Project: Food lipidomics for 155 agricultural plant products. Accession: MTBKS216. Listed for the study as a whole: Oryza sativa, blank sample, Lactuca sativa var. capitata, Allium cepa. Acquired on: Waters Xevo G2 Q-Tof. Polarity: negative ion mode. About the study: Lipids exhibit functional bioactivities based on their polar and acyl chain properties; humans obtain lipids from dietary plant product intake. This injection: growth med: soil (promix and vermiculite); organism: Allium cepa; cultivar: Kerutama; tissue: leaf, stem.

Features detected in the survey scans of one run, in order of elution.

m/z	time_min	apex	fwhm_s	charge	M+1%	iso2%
142.8810	12.29	3.5e2	2	-	-	-
485.2949	12.29	2.5e2	3	-	-	-
320.7201	12.30	3.5e2	3	-	-	-
938.5399	12.31	3.1e2	4	-	-	-
136.0529	12.31	2.4e2	3	-	-	-
670.4726	12.31	2.3e2	2	-	-	-
201.9543	12.31	1.9e2	4	-	-	-
951.5105	12.32	2.4e2	4	-	-	-
199.8058	12.32	2.0e2	2	-	-	-
670.4580	12.33	6.2e2	2	-	-	-
123.0561	12.33	3.2e2	5	-	-	-
195.8135	12.34	2.3e2	1	-	-	-
150.0660	12.34	2.2e2	2	-	-	-
691.4330	12.34	3.0e2	1	-	-	-
937.5379	12.34	2.4e2	4	-	-	-
939.5298	12.34	2.3e2	2	-	-	-
101.9328	12.34	2.0e2	2	-	-	-
697.4821	12.34	3.3e2	4	-	-	-
669.4547	12.35	7.0e2	3	-	-	-
696.4669	12.35	2.9e2	6	-	-	-
123.0206	12.35	2.4e2	3	-	-	-
134.0342	12.36	3.0e2	2	-	-	-
142.8859	12.36	2.7e2	1	-	-	-
113.0010	12.36	1.9e2	3	-	-	-
197.8085	12.36	3.9e2	9	-	-	-
187.9408	12.36	2.3e2	3	-	-	-
320.7117	12.37	5.0e2	2	-	-	-
670.4498	12.37	4.2e2	1	-	-	-
199.8054	12.37	2.2e2	2	-	-	-
938.5450	12.37	2.2e2	1	-	-	-
322.7175	12.38	6.3e2	2	-	-	-
320.7190	12.38	3.7e2	2	-	-	-
324.7151	12.38	2.6e2	2	-	-	-
194.0793	12.38	2.0e2	2	-	-	-
123.0511	12.38	2.2e2	1	-	-	-
695.4646	12.39	6.9e2	8	-	-	-
124.0537	12.39	2.1e2	2	-	-	-
953.4866	12.39	2.7e2	3	-	-	-
120.0585	12.39	2.5e2	2	-	-	-
318.7248	12.39	2.1e2	2	-	-	-
142.8825	12.39	4.1e2	2	-	-	-
157.9336	12.40	3.2e2	1	-	-	-
694.4552	12.40	2.8e2	2	-	-	-
136.0515	12.41	2.6e2	3	-	-	-
697.4871	12.41	2.3e2	2	-	-	-
257.8189	12.41	2.0e2	2	-	-	-
187.9445	12.41	4.1e2	2	-	-	-
219.8459	12.42	4.0e2	1	-	-	-
673.4698	12.42	3.0e2	3	-	-	-
159.9693	12.42	2.0e2	2	-	-	-
938.5306	12.42	2.3e2	1	-	-	-
226.8997	12.43	3.1e2	1	-	-	-
106.0411	12.43	3.1e2	2	-	-	-
673.4832	12.44	2.5e2	1	-	-	-
195.8130	12.44	4.9e2	4	-	-	-
124.0495	12.44	2.8e2	2	-	-	-
324.7213	12.45	2.2e2	3	-	-	-
159.9785	12.45	1.9e2	2	-	-	-
187.9407	12.46	2.8e2	3	-	-	-
670.4550	12.46	2.7e2	2	-	-	-
142.8875	12.46	2.5e2	2	-	-	-
318.7175	12.46	2.3e2	2	-	-	-
162.8399	12.46	2.1e2	1	-	-	-
322.7180	12.46	5.7e2	4	-	-	-
672.4776	12.46	2.9e2	2	-	-	-
139.0070	12.47	2.1e2	3	-	-	-
696.4746	12.48	3.9e2	8	-	-	-
197.8061	12.49	2.2e2	3	-	-	-
320.7171	12.49	7.0e2	4	-	-	-
123.0556	12.49	2.9e2	2	-	-	-
127.0534	12.49	2.8e2	1	-	-	-
938.5370	12.49	2.5e2	4	-	-	-
144.8825	12.50	5.9e2	2	-	-	-
672.4673	12.50	3.5e2	2	-	-	-
130.0439	12.50	2.2e2	1	-	-	-
142.8833	12.51	5.0e2	2	-	-	-
182.8408	12.51	3.1e2	5	-	-	-
137.0102	12.51	2.1e2	3	-	-	-
199.8053	12.51	2.1e2	2	-	-	-
322.7231	12.51	3.0e2	3	-	-	-
937.5387	12.51	2.4e2	2	-	-	-
144.8789	12.52	2.4e2	2	-	-	-
187.9444	12.52	2.0e2	2	-	-	-
673.4781	12.54	4.0e2	2	-	-	-
691.4433	12.54	2.6e2	2	-	-	-
670.4598	12.54	3.7e2	3	-	-	-
492.1037	12.54	2.0e2	1	-	-	-
322.7159	12.55	3.2e2	3	-	-	-
144.8816	12.55	4.0e2	4	-	-	-
697.4864	12.56	4.5e2	3	-	-	-
793.4357	12.56	2.2e2	2	-	-	-
142.8851	12.56	7.3e2	2	-	-	-
320.7207	12.56	4.3e2	2	-	-	-
101.9357	12.56	4.0e2	3	-	-	-
691.4214	12.56	2.4e2	2	-	-	-
197.8095	12.57	3.8e2	2	-	-	-
174.9582	12.58	1.9e2	2	-	-	-
322.7174	12.59	4.7e2	2	-	-	-
320.7146	12.59	5.8e2	6	-	-	-
182.8360	12.60	3.4e2	3	-	-	-
195.8139	12.61	2.3e2	1	-	-	-
672.4887	12.61	4.1e2	2	-	-	-
142.8829	12.62	5.2e2	2	-	-	-
697.4826	12.63	3.9e2	2	-	-	-
769.4220	12.64	4.0e2	2	-	-	-
146.9661	12.64	3.2e2	2	-	-	-
130.0382	12.64	2.4e2	1	-	-	-
322.7140	12.64	5.1e2	2	-	-	-
219.8438	12.66	4.0e2	5	-	-	-
842.5958	12.66	2.8e2	2	-	-	-
174.9555	12.66	2.2e2	2	-	-	-
672.4639	12.68	4.4e2	3	-	-	-
195.8125	12.68	1.9e2	2	-	-	-
134.0379	12.69	2.9e2	1	-	-	-
318.7151	12.69	2.4e2	2	-	-	-
137.0322	12.69	1.9e2	2	-	-	-
694.4559	12.70	3.0e2	8	-	-	-
231.9345	12.70	3.1e2	1	-	-	-
134.8933	12.71	4.5e2	2	-	-	-
187.9425	12.71	2.8e2	2	-	-	-
669.4479	12.72	7.1e2	3	-	-	-
123.0534	12.72	2.3e2	2	-	-	-
259.8166	12.73	1.9e2	1	-	-	-
697.4875	12.73	4.8e2	2	-	-	-
693.4495	12.73	4.7e2	2	-	-	-
146.9683	12.73	2.4e2	3	-	-	-
134.0355	12.73	2.1e2	2	-	-	-
255.8214	12.73	2.8e2	3	-	-	-
320.7196	12.74	5.6e2	3	-	-	-
318.7145	12.74	3.3e2	2	-	-	-
737.4398	12.74	4.5e2	1	-	-	-
195.8138	12.74	2.7e2	1	-	-	-
672.4834	12.75	4.6e2	2	-	-	-
261.8909	12.75	3.0e2	2	-	-	-
670.4584	12.75	2.3e2	2	-	-	-
694.4714	12.76	3.1e2	2	-	-	-
693.4408	12.76	4.8e2	2	1	43	-
324.7130	12.76	2.3e2	2	-	-	-
739.4455	12.76	2.3e2	2	-	-	-
769.4425	12.76	2.1e2	2	-	-	-
182.8382	12.76	3.7e2	2	-	-	-
691.4313	12.76	2.9e2	3	-	-	-
160.8443	12.77	3.0e2	2	-	-	-
146.9669	12.77	1.9e2	2	-	-	-
124.0522	12.78	2.3e2	5	-	-	-
158.9773	12.78	8.3e2	4	-	-	-
697.4730	12.78	5.3e2	2	-	-	-
142.8844	12.78	2.6e2	4	-	-	-
146.8797	12.78	2.1e2	2	-	-	-
263.8930	12.78	2.1e2	3	-	-	-
123.0572	12.79	3.1e2	4	-	-	-
693.4493	12.79	4.9e2	3	-	-	-
221.8422	12.79	4.1e2	6	-	-	-
261.8930	12.79	2.6e2	2	-	-	-
187.9421	12.80	7.3e2	2	-	-	-
231.9320	12.80	2.9e2	2	-	-	-
157.9322	12.80	1.9e2	2	-	-	-
219.8453	12.81	7.8e2	5	-	-	-
143.8631	12.81	2.1e2	1	-	-	-
793.4343	12.81	2.0e2	2	-	-	-
324.7135	12.81	3.0e2	2	-	-	-
672.4717	12.82	4.1e2	4	-	-	-
134.0333	12.82	2.5e2	1	-	-	-
148.0570	12.82	2.2e2	2	-	-	-
137.0105	12.83	6.9e2	2	-	-	-
670.4593	12.83	4.1e2	3	-	-	-
146.9625	12.83	4.7e2	3	-	-	-
162.8406	12.84	4.4e2	3	-	-	-
696.4810	12.84	3.3e2	2	-	-	-
694.4589	12.84	1.9e2	4	-	-	-
142.8809	12.85	4.6e2	2	-	-	-
697.4874	12.85	3.8e2	4	-	-	-
160.8447	12.85	2.7e2	2	-	-	-
106.0425	12.85	2.6e2	3	-	-	-
127.0548	12.85	2.3e2	1	-	-	-
169.8772	12.85	2.1e2	9	-	-	-
691.4466	12.85	2.1e2	1	-	-	-
693.4478	12.86	4.8e2	3	-	-	-
187.8599	12.87	3.4e2	2	-	-	-
226.8993	12.87	2.8e2	2	-	-	-
123.0544	12.87	2.8e2	2	-	-	-
324.7148	12.88	4.8e2	3	-	-	-
106.0402	12.88	2.3e2	2	-	-	-
160.8410	12.88	2.2e2	2	-	-	-
261.8929	12.88	2.1e2	2	-	-	-
288.7518	12.89	2.6e2	1	-	-	-
322.7136	12.89	6.0e2	4	-	-	-
304.9217	12.89	3.3e2	2	-	-	-
158.9783	12.90	3.5e2	2	-	-	-
696.4702	12.90	5.1e2	4	-	-	-
189.8603	12.90	2.1e2	2	-	-	-
134.8654	12.90	1.9e2	3	-	-	-
100.9317	12.91	4.3e2	3	-	-	-
318.9307	12.91	3.1e2	3	-	-	-
673.4690	12.91	2.0e2	3	-	-	-
304.9140	12.92	5.0e2	3	-	-	-
693.4374	12.92	3.9e2	2	-	-	-
320.7171	12.93	5.0e2	4	-	-	-
219.8442	12.94	5.5e2	2	-	-	-
123.0560	12.94	2.8e2	2	-	-	-
127.0487	12.94	2.3e2	3	-	-	-
158.9738	12.94	3.1e2	2	-	-	-
100.9351	12.94	3.8e2	4	-	-	-
322.7133	12.95	6.6e2	5	-	-	-
695.4604	12.95	6.4e2	2	-	-	-
188.9736	12.95	2.5e2	2	-	-	-
691.4383	12.95	4.6e2	1	-	-	-
210.9452	12.95	2.8e2	4	-	-	-
134.0347	12.96	4.3e2	2	-	-	-
670.4580	12.96	2.2e2	5	-	-	-
137.0120	12.97	3.5e2	2	-	-	-
144.8855	12.97	4.8e2	2	-	-	-
261.8920	12.97	2.0e2	1	-	-	-
141.8667	12.97	1.9e2	2	-	-	-
130.9678	12.98	6.2e2	2	-	-	-
162.8405	12.98	4.5e2	2	-	-	-
210.9555	12.98	2.0e2	2	-	-	-
182.8375	12.98	2.3e2	4	-	-	-
142.8847	12.99	2.1e2	3	-	-	-
148.0481	13.00	2.0e2	2	-	-	-
128.8816	13.00	2.1e2	3	-	-	-
219.8491	13.00	4.3e2	4	-	-	-
321.9038	13.00	2.1e2	3	-	-	-
188.9696	13.01	2.9e2	4	-	-	-
146.9367	13.01	2.8e2	2	-	-	-
318.9270	13.01	2.1e2	3	-	-	-
669.4509	13.02	5.0e2	2	-	-	-
696.4622	13.02	3.0e2	3	-	-	-
671.4613	13.02	4.7e2	6	-	-	-
162.8401	13.03	5.6e2	2	-	-	-
221.8398	13.03	2.7e2	2	-	-	-
132.8682	13.03	3.0e2	1	-	-	-
134.8600	13.04	2.8e2	3	-	-	-
322.7170	13.04	3.6e2	3	-	-	-
669.4573	13.04	3.5e2	3	-	-	-
134.8680	13.04	3.1e2	4	-	-	-
137.0093	13.04	3.1e2	3	-	-	-
136.9105	13.04	2.0e2	2	-	-	-
189.0108	13.04	2.9e2	1	-	-	-
146.9640	13.05	2.5e2	4	-	-	-
160.8452	13.05	6.5e2	2	-	-	-
132.8635	13.06	3.7e2	1	-	-	-
170.8688	13.06	2.1e2	2	-	-	-
106.0395	13.06	2.2e2	2	-	-	-
318.7143	13.06	2.8e2	2	-	-	-
252.9970	13.06	1.9e2	2	-	-	-
130.9632	13.07	2.1e2	2	-	-	-
109.0383	13.08	7.4e2	4	-	-	-
696.4660	13.08	3.3e2	2	-	-	-
182.9214	13.09	4.0e2	3	-	-	-
144.8783	13.09	2.9e2	5	-	-	-
206.9750	13.10	3.0e2	2	-	-	-
137.0081	13.10	2.1e2	4	-	-	-
168.9027	13.11	2.7e2	2	-	-	-
187.8616	13.11	2.8e2	3	-	-	-
324.7107	13.12	3.3e2	2	-	-	-
130.9696	13.12	2.8e2	3	-	-	-
219.8475	13.12	4.3e2	3	-	-	-
221.8385	13.12	3.2e2	2	-	-	-
132.8642	13.12	3.1e2	2	-	-	-
162.8414	13.12	2.3e2	3	-	-	-
304.9112	13.13	3.2e2	3	-	-	-
671.4755	13.13	4.1e2	3	-	-	-
182.8397	13.13	3.0e2	2	-	-	-
102.9472	13.13	2.5e2	3	-	-	-
146.9642	13.14	2.2e2	1	-	-	-
669.4522	13.15	3.9e2	3	-	-	-
136.8606	13.16	2.0e2	3	-	-	-
324.7121	13.16	2.0e2	2	-	-	-
182.8357	13.17	2.1e2	2	-	-	-
160.8376	13.17	2.0e2	2	-	-	-
142.8853	13.17	2.6e2	2	-	-	-
695.4749	13.17	2.4e2	2	-	-	-
132.8660	13.18	4.6e2	2	-	-	-
162.8373	13.18	3.7e2	3	-	-	-
132.8685	13.19	5.9e2	2	-	-	-
322.7198	13.19	4.7e2	2	-	-	-
160.8414	13.19	4.3e2	8	-	-	-
144.8754	13.19	4.9e2	2	-	-	-
189.8573	13.20	1.9e2	3	-	-	-
146.9371	13.20	2.0e2	1	-	-	-
322.7124	13.22	5.5e2	2	-	-	-
162.8396	13.22	5.5e2	2	-	-	-
137.0116	13.22	3.2e2	4	-	-	-
123.0564	13.22	1.9e2	4	-	-	-
203.9333	13.22	3.3e2	1	-	-	-
669.4421	13.22	2.7e2	3	-	-	-
142.8807	13.23	3.8e2	3	-	-	-
109.0418	13.23	7.0e2	2	-	-	-
174.9527	13.23	3.6e2	3	-	-	-
219.8433	13.23	2.3e2	2	-	-	-
130.9682	13.23	2.3e2	2	-	-	-
221.8458	13.23	1.9e2	4	-	-	-
276.7406	13.24	2.7e2	1	-	-	-
671.4708	13.24	2.3e2	2	-	-	-
106.0413	13.24	2.3e2	2	-	-	-
210.8975	13.24	2.1e2	2	-	-	-
168.9047	13.24	1.9e2	2	-	-	-
276.7368	13.25	3.1e2	1	-	-	-
278.7413	13.27	3.7e2	2	-	-	-
221.8444	13.27	3.0e2	1	-	-	-
298.9938	13.27	3.6e2	2	-	-	-
142.8844	13.27	2.4e2	1	-	-	-
280.8208	13.27	1.9e2	2	-	-	-
219.8486	13.27	3.9e2	2	-	-	-
178.9778	13.27	3.5e2	3	-	-	-
187.8612	13.27	2.0e2	1	-	-	-
252.9889	13.28	2.1e2	2	-	-	-
166.9068	13.29	6.1e2	2	-	-	-
184.9197	13.29	5.2e2	2	-	-	-
341.0502	13.29	4.1e2	3	-	-	-
671.4557	13.29	2.9e2	2	-	-	-
136.8640	13.30	6.3e2	1	-	-	-
322.7183	13.30	3.2e2	1	-	-	-
162.8385	13.30	3.0e2	5	-	-	-
221.8459	13.31	2.0e2	3	-	-	-
230.7660	13.31	1.9e2	4	-	-	-
210.9476	13.31	7.0e2	3	-	-	-
219.8500	13.31	4.2e2	3	-	-	-
142.8847	13.31	3.3e2	3	-	-	-
276.7378	13.31	2.9e2	2	-	-	-
137.0072	13.32	3.4e2	1	-	-	-
123.9016	13.32	1.9e2	3	-	-	-
144.8802	13.32	4.0e2	3	-	-	-
112.9992	13.32	2.0e2	3	-	-	-
178.9810	13.32	2.6e2	3	-	-	-
168.9024	13.32	1.9e2	2	-	-	-
234.7637	13.33	7.1e2	4	-	-	-
322.7124	13.33	6.3e2	1	-	-	-
320.7196	13.33	4.9e2	2	-	-	-
160.8437	13.33	3.4e2	4	-	-	-
205.9385	13.34	2.5e2	2	-	-	-
276.7442	13.34	2.8e2	2	-	-	-
230.7684	13.35	3.0e2	2	-	-	-
123.0540	13.35	2.8e2	4	-	-	-
178.9753	13.36	2.1e2	2	-	-	-
106.0406	13.37	5.1e2	2	-	-	-
205.9361	13.37	2.6e2	2	-	-	-
162.8385	13.37	2.4e2	3	-	-	-
136.8611	13.37	3.7e2	2	-	-	-
232.7644	13.38	5.2e2	9	-	-	-
142.8807	13.38	3.6e2	1	-	-	-
139.8949	13.38	3.0e2	1	-	-	-
320.7160	13.38	3.9e2	2	-	-	-
166.9076	13.38	3.1e2	3	-	-	-
182.9553	13.39	2.3e2	3	-	-	-
102.9480	13.39	1.9e2	2	-	-	-
137.0099	13.39	4.0e2	2	-	-	-
341.0521	13.40	2.8e2	2	-	-	-
230.7639	13.40	2.4e2	2	-	-	-
174.9569	13.40	3.0e2	2	-	-	-
197.8128	13.41	2.0e2	3	-	-	-
221.8421	13.41	2.3e2	2	-	-	-
136.8617	13.41	3.8e2	3	-	-	-
180.8368	13.42	6.1e2	2	-	-	-
219.8450	13.43	4.0e2	4	-	-	-
187.8628	13.43	2.3e2	3	-	-	-
168.9042	13.43	3.2e2	2	-	-	-
106.0409	13.44	2.2e2	2	-	-	-
121.0378	13.44	2.4e2	2	-	-	-
166.9134	13.45	2.6e2	2	-	-	-
124.0506	13.45	2.4e2	2	-	-	-
162.8360	13.45	2.1e2	4	-	-	-
184.9177	13.46	2.8e2	3	-	-	-
132.8711	13.46	7.1e2	2	-	-	-
174.9543	13.46	5.0e2	2	-	-	-
160.8408	13.46	3.1e2	2	-	-	-
160.8461	13.46	3.4e2	1	-	-	-
212.8989	13.46	2.0e2	2	-	-	-
324.7159	13.47	4.3e2	1	-	-	-
322.7172	13.47	2.9e2	4	-	-	-
168.9105	13.47	2.2e2	2	-	-	-
234.7599	13.48	4.6e2	3	-	-	-
278.7340	13.48	2.8e2	2	-	-	-
146.9721	13.49	2.1e2	2	-	-	-
230.7672	13.49	3.6e2	1	-	-	-
142.8794	13.50	2.8e2	2	-	-	-
203.9453	13.50	5.5e2	1	-	-	-
671.4709	13.50	2.3e2	2	-	-	-
178.9737	13.51	3.9e2	2	-	-	-
274.7471	13.51	3.0e2	1	-	-	-
168.9049	13.51	2.7e2	3	-	-	-
106.0399	13.51	2.4e2	2	-	-	-
276.7465	13.51	2.5e2	1	-	-	-
184.9510	13.51	3.3e2	1	-	-	-
206.9717	13.52	3.2e2	2	-	-	-
341.0542	13.52	3.1e2	1	-	-	-
137.0097	13.52	3.0e2	6	-	-	-
146.9570	13.53	3.2e2	2	-	-	-
123.0577	13.53	3.0e2	1	-	-	-
278.7365	13.53	2.7e2	2	-	-	-
182.8351	13.53	2.5e2	2	-	-	-
178.9816	13.53	2.4e2	1	-	-	-
280.8208	13.53	2.1e2	2	-	-	-
232.7672	13.54	5.6e2	2	-	-	-
322.7173	13.54	2.9e2	2	-	-	-
320.7231	13.56	3.1e2	1	-	-	-
174.9560	13.57	4.4e2	2	-	-	-
134.0354	13.57	2.1e2	3	-	-	-
210.9507	13.58	4.3e2	3	-	-	-
